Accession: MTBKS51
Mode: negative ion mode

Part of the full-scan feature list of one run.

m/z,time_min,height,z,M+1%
1007.388,7.86,3.0e0,-,-
101.940,7.86,1.3e1,-,-
134.891,7.89,1.5e1,-,-
110.946,7.89,4.1e0,-,-
147.891,7.89,3.0e0,-,-
104.923,7.90,4.1e0,-,-
195.813,7.90,3.0e0,-,-
178.975,7.91,1.0e1,-,-
215.870,7.91,8.1e0,-,-
159.878,7.91,6.1e0,-,-
137.902,7.93,4.1e0,-,-
117.928,7.94,2.5e1,-,-
125.875,7.94,2.5e1,-,-
103.921,7.94,1.8e1,-,-
134.988,7.94,1.3e1,-,-
352.853,7.94,7.1e0,-,-
146.940,7.95,2.1e1,-,-
134.899,7.98,1.4e1,-,-
199.866,7.98,6.1e0,-,-
190.927,7.98,6.1e0,-,-
425.102,7.98,5.1e0,-,-
563.104,7.99,2.8e1,-,-
173.873,7.99,1.8e1,-,-
122.905,7.99,4.1e0,-,-
123.895,8.00,5.1e0,-,-
562.098,8.01,3.7e1,-,-
112.986,8.01,1.2e1,-,-
100.933,8.02,2.6e1,-,-
190.920,8.03,9.1e0,-,-
102.949,8.04,3.4e1,-,-
469.791,8.04,8.1e0,-,-
118.992,8.04,6.0e0,-,-
102.947,8.05,2.3e1,-,-
134.892,8.05,1.3e1,-,-
215.867,8.05,5.1e0,-,-
183.015,8.06,2.1e1,-,-
118.921,8.06,9.7e0,-,-
114.949,8.06,8.1e0,-,-
146.888,8.06,6.4e0,-,-
144.925,8.08,1.6e1,-,-
272.779,8.08,7.1e0,-,-
141.864,8.08,4.1e0,-,-
162.981,8.09,1.4e1,-,-
114.938,8.09,1.2e1,-,-
531.295,8.11,8.1e0,-,-
555.282,8.12,7.1e0,-,-
218.864,8.13,1.4e1,-,-
136.885,8.13,5.1e0,-,-
210.954,8.13,4.1e0,-,-
151.874,8.13,3.0e0,-,-
183.016,8.15,1.1e1,-,-
105.932,8.17,4.1e0,-,-
136.898,8.18,9.1e0,-,-
199.854,8.18,6.1e0,-,-
206.974,8.19,2.2e1,-,-
136.893,8.19,8.1e0,-,-
122.897,8.20,5.0e0,-,-
127.874,8.21,1.9e1,-,-
134.890,8.22,1.2e1,-,-
162.987,8.22,1.1e1,-,-
125.877,8.23,2.2e1,-,-
153.877,8.24,6.1e0,-,-
157.866,8.24,5.1e0,-,-
172.863,8.24,8.1e0,-,-
190.932,8.25,8.1e0,-,-
104.928,8.25,6.8e0,-,-
172.833,8.26,9.1e0,-,-
160.847,8.26,8.1e0,-,-
141.866,8.28,8.1e0,-,-
145.930,8.29,1.3e1,-,-
272.791,8.30,9.8e0,-,-
127.869,8.31,2.2e1,-,-
103.919,8.31,1.3e1,-,-
162.984,8.32,1.0e1,-,-
157.871,8.33,6.1e0,-,-
218.867,8.34,1.4e1,-,-
206.971,8.35,1.8e1,-,-
187.852,8.35,1.0e1,-,-
197.811,8.35,8.1e0,-,-
557.294,8.35,4.1e0,-,-
272.786,8.36,7.1e0,-,-
114.937,8.37,1.0e1,-,-
134.985,8.38,1.2e1,-,-
235.924,8.38,6.1e0,-,-
100.932,8.40,3.0e1,-,-
102.950,8.41,2.9e1,-,-
117.928,8.41,2.4e1,-,-
125.933,8.41,1.0e1,-,-
118.996,8.41,6.1e0,-,-
170.874,8.41,5.1e0,-,-
170.874,8.43,5.1e0,-,-
157.868,8.44,4.1e0,-,-
118.939,8.45,7.6e0,-,-
125.874,8.46,2.6e1,-,-
114.934,8.46,1.3e1,-,-
101.941,8.46,1.1e1,-,-
160.850,8.46,1.1e1,-,-
128.934,8.46,5.1e0,-,-
102.949,8.47,3.2e1,-,-
127.870,8.47,1.6e1,-,-
